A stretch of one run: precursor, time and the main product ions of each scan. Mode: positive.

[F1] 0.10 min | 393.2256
**over 33%** 149.024
**8 to 33%** 167.034 / 195.035 / 261.147 / 272.909 / 352.038 / 393.224
**up to 8%** 115.076 / 116.970 / 216.948 / 232.983 / 279.163 / 293.001 / 310.148 / 350.973 / 374.927 / 374.978 / 376.263

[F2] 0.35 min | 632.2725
**over 33%** 615.242
**8 to 33%** 299.103 / 299.138 / 300.142 / 315.134 / 425.134
**up to 8%** 273.123 / 446.207 / 513.211 / 514.216 / 572.223 / 598.217 / 614.234

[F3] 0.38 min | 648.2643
**over 33%** 299.138 / 304.042 / 314.115 / 319.010 / 320.017 / 612.214 / 630.210 / 630.237
**8 to 33%** 303.030 / 315.146 / 398.175 / 444.178 / 468.040 / 484.014 / 484.100 / 513.207 / 622.927 / 631.241

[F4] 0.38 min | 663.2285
**over 33%** 319.012 / 663.228
**8 to 33%** 136.940 / 303.040 / 444.186 / 445.185 / 466.943 / 467.042 / 482.944 / 483.013 / 498.876 / 498.992 / 503.183 / 563.211 / 564.928 / 565.068 / 603.062
**up to 8%** 580.987

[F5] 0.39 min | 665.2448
**over 33%** 665.246
**8 to 33%** 315.099 / 315.134 / 319.016 / 321.009 / 333.107 / 443.146 / 500.924 / 500.994 / 511.202 / 528.201 / 529.200 / 529.221 / 587.210 / 605.224 / 629.228 / 647.230 / 648.236

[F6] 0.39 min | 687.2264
**over 33%** 260.926 / 276.903 / 319.017 / 425.006 / 440.911 / 483.134 / 506.934 / 522.913 / 589.093
**8 to 33%** 136.943 / 284.969 / 300.945 / 465.121 / 507.098 / 530.987 / 627.211 / 669.233 / 669.260

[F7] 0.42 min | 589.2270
**over 33%** 589.228
**8 to 33%** 571.214
**up to 8%** 136.939 / 229.092 / 243.020 / 245.034 / 260.932 / 270.954 / 287.105 / 294.927 / 301.120 / 319.017 / 327.134 / 506.880 / 527.225 / 528.973 / 571.263 / 587.352

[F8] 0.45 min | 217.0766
**over 33%** 190.068 / 217.077
**8 to 33%** 55.059 / 189.084

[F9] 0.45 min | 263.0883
**over 33%** 136.976 / 263.090
**8 to 33%** 104.994 / 180.903 / 180.978 / 203.110
**up to 8%** 105.004 / 121.010 / 180.966 / 218.981

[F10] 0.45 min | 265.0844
**over 33%** 145.007 / 165.071 / 167.086 / 265.087
**8 to 33%** 103.002 / 122.999 / 149.024 / 152.058 / 163.019 / 220.166 / 220.975 / 223.142 / 223.986 / 229.103
**up to 8%** 133.070 / 166.954 / 176.970 / 247.153

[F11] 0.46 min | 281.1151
**over 33%** 138.976 / 281.113
**8 to 33%** 69.073 / 84.082 / 98.982 / 136.976 / 198.868 / 263.194 / 263.203
**up to 8%** 85.050 / 137.098 / 176.870 / 193.081 / 221.130

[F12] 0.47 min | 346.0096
**over 33%** 258.028 / 302.024
**8 to 33%** 112.099 / 156.995 / 170.998 / 171.022 / 172.988 / 186.049 / 212.025 / 214.053 / 243.005 / 284.021
**up to 8%** 86.957 / 126.982 / 184.035 / 199.017 / 229.996 / 300.010

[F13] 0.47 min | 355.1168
**over 33%** 142.078 / 294.987 / 338.092 / 355.119
**8 to 33%** 132.067 / 188.083 / 196.874 / 201.090 / 247.097 / 283.134 / 294.996 / 309.011 / 311.022

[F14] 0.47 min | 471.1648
**over 33%** 471.166
**8 to 33%** 277.095 / 371.161 / 411.153 / 429.178
**up to 8%** 266.105 / 325.126 / 357.076

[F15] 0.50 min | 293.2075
**over 33%** 148.891 / 232.984 / 256.965 / 275.190
**8 to 33%** 98.978 / 99.097 / 146.876 / 149.028 / 233.156 / 250.995 / 257.197 / 275.217
**up to 8%** 256.979 / 275.111

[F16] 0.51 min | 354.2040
**over 33%** 183.105 / 201.169 / 251.003 / 251.016 / 263.096 / 266.023 / 337.184
**8 to 33%** 105.074 / 114.054 / 121.105 / 195.034 / 271.947 / 310.009 / 312.197 / 337.200 / 337.230
**up to 8%** 85.032

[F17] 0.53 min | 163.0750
**over 33%** 77.041 / 105.035 / 163.077
**up to 8%** 50.020 / 51.026 / 51.033 / 53.044 / 89.062 / 117.066

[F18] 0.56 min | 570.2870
**over 33%** 195.036 / 570.287
**8 to 33%** 116.968
**up to 8%** 134.978 / 376.260

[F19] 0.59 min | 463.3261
**over 33%** 376.256 / 463.330
**8 to 33%** 88.077 / 342.020
**up to 8%** 376.290 / 405.202 / 446.122

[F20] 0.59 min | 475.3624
**over 33%** 376.259 / 475.363
**8 to 33%** 100.113 / 415.208
**up to 8%** 83.086 / 116.970 / 292.204 / 302.189 / 414.207 / 415.108 / 434.178

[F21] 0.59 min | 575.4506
**over 33%** 200.200 / 575.450
**8 to 33%** 142.159 / 376.258
**up to 8%** 195.039 / 200.231 / 335.188 / 341.115 / 381.262 / 387.749 / 530.187 / 558.200

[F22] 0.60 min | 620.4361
**over 33%** 245.185 / 620.442
**up to 8%** 185.141 / 245.164 / 335.121 / 376.258 / 560.102 / 579.252

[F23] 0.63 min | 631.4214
**over 33%** 167.086 / 256.168 / 631.424
**8 to 33%** 437.197
**up to 8%** 165.070 / 256.211 / 376.261 / 437.180 / 571.189 / 571.213 / 613.219

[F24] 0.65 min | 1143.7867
**over 33%** 376.258 / 393.286 / 768.537
**8 to 33%** 751.510 / 1143.794

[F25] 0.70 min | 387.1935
**over 33%** 175.015 / 331.130 / 387.193
**8 to 33%** 275.068
**up to 8%** 83.051 / 195.038 / 227.048 / 231.077

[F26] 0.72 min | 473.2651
**over 33%** 473.265
**8 to 33%** 59.064 / 195.032 / 279.091 / 390.980
**up to 8%** 58.889 / 87.060 / 116.969 / 182.136 / 237.087 / 279.074 / 413.085 / 432.215

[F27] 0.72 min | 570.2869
**over 33%** 195.036 / 570.286
**8 to 33%** 116.968
**up to 8%** 134.978 / 376.259

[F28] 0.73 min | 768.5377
**over 33%** 376.259 / 393.285
**8 to 33%** 751.510 / 768.536

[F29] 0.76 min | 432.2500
**over 33%** 331.130 / 387.196 / 432.248
**8 to 33%** 119.089 / 175.017 / 195.035 / 237.083 / 238.086 / 391.165 / 396.292 / 414.325 / 415.210
**up to 8%** 116.967 / 196.040 / 275.073 / 304.862 / 390.967 / 400.128

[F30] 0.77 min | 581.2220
**over 33%** 195.036 / 581.225
**8 to 33%** 116.968
**up to 8%** 134.979 / 295.108 / 537.246

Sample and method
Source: Homo sapiens
Study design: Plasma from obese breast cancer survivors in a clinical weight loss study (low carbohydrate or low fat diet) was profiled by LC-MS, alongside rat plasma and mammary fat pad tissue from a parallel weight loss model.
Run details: material: plasma; method: QTOF positive mode
Project: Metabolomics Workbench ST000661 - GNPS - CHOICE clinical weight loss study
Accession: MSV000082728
